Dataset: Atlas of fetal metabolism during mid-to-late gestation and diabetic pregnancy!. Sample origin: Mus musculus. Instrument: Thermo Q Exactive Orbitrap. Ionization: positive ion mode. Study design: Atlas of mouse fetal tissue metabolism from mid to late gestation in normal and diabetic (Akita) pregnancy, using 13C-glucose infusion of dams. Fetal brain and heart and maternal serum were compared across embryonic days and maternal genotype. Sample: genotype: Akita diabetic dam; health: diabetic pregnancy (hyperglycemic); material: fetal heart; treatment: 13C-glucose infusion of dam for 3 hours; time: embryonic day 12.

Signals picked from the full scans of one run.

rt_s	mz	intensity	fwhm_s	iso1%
1104	145.9799	7.8e3	17	-
1104	70.3158	7.6e3	24	-
1104	79.6471	7.4e3	21	-
1104	644.8391	6.7e3	17	-
1104	209.9724	6.7e3	14	-
1104	219.0988	6.4e3	17	-
1107	128.9689	6.1e4	21	-
1107	128.9585	5.4e4	24	-
1107	128.9482	4.2e4	21	-
1107	128.9574	3.9e4	21	-
1107	559.8552	2.5e4	31	-
1107	168.9702	2.5e4	31	-
1107	168.9533	2.5e4	21	-
1107	128.9470	2.3e4	24	-
1107	168.9398	2.2e4	18	-
1107	759.3214	1.6e4	24	64
1107	957.7849	1.4e4	28	-
1107	720.7740	1.3e4	35	-
1107	211.9515	1.3e4	17	-
1107	592.8010	1.0e4	28	-
1107	165.0120	7.9e3	31	-
1107	234.9573	7.4e3	17	-
1107	215.0764	6.5e3	14	-
1111	128.9370	6.3e4	21	-
1111	168.9207	2.6e4	21	-
1111	128.9456	1.2e4	24	-
1111	168.9525	8.1e3	35	-
1111	115.0948	5.4e3	24	-
1114	724.8150	2.4e4	14	-
1114	850.7884	2.2e4	11	-
1114	682.8241	2.0e4	14	-
1114	640.8328	1.7e4	14	-
1114	671.8329	1.3e4	14	-
1114	735.8059	1.2e4	14	-
1114	819.7886	1.2e4	14	-
1114	777.7979	1.1e4	14	-
1114	143.9846	9.9e3	35	-
1118	648.8198	3.4e4	14	-
1118	732.8021	3.3e4	14	-
1118	816.7842	2.8e4	14	-
1118	670.8021	2.1e4	14	-
1118	462.8193	2.1e4	14	-
1118	440.8378	1.9e4	14	-
1118	710.8199	1.6e4	14	-
1121	250.8911	1.8e5	21	-
1121	312.8912	9.6e4	21	-
1121	290.8834	8.2e4	21	-
1121	334.8731	7.8e4	21	-
1121	542.8559	5.2e4	17	-
1121	396.8735	5.0e4	21	-
1121	356.8549	4.3e4	21	-
1121	290.9094	3.4e4	27	-
1121	564.8379	3.1e4	17	-
1121	502.8374	2.8e4	14	-
1121	396.8474	2.7e4	17	-
1121	418.8557	2.7e4	21	-
1121	374.8915	2.5e4	21	-
1121	152.9720	2.5e4	27	-
1121	480.8558	2.1e4	17	-
1121	268.9017	1.9e4	27	-
1121	586.8198	1.9e4	17	-
1121	626.8378	1.7e4	14	-
1121	458.8736	1.5e4	14	-
1121	144.9463	1.4e4	34	-
1121	192.9646	1.3e4	17	-
1121	252.8893	1.3e4	17	-
1121	630.7853	9.6e3	14	-
1121	258.9359	9.2e3	14	-
1125	112.9799	5.8e4	34	-
1125	558.8299	4.1e4	17	-
1125	228.9094	3.8e4	27	-
1125	186.9178	3.2e4	34	-
1125	580.8115	2.5e4	17	-
1125	664.7935	2.0e4	14	-
1125	412.8215	1.7e4	17	-
1125	496.8294	1.7e4	14	-
1125	144.9082	1.7e4	27	-
1125	84.9117	1.6e4	31	-
1125	144.9213	1.4e4	24	-
1125	144.9329	1.1e4	27	-
1128	266.8650	1.5e5	24	-
1128	328.8651	7.2e4	24	-
1128	306.8574	5.7e4	30	-
1128	350.8470	5.2e4	20	-
1128	574.8037	3.7e4	20	-
1128	412.8473	3.3e4	20	-
1128	596.7858	3.0e4	17	-
1128	372.8289	2.9e4	24	-
1128	696.7417	2.1e4	17	-
1128	680.7674	1.9e4	17	-
1128	390.8654	1.8e4	20	-
1128	512.8035	1.8e4	20	-
1128	434.8292	1.8e4	14	-
1128	780.7236	1.7e4	14	-
1128	428.7962	1.4e4	17	-
1128	534.7852	1.3e4	20	-
1128	474.8476	1.2e4	14	-
1128	308.8812	9.7e3	24	-
1128	330.8628	9.6e3	17	-
1128	308.8555	8.2e3	34	-
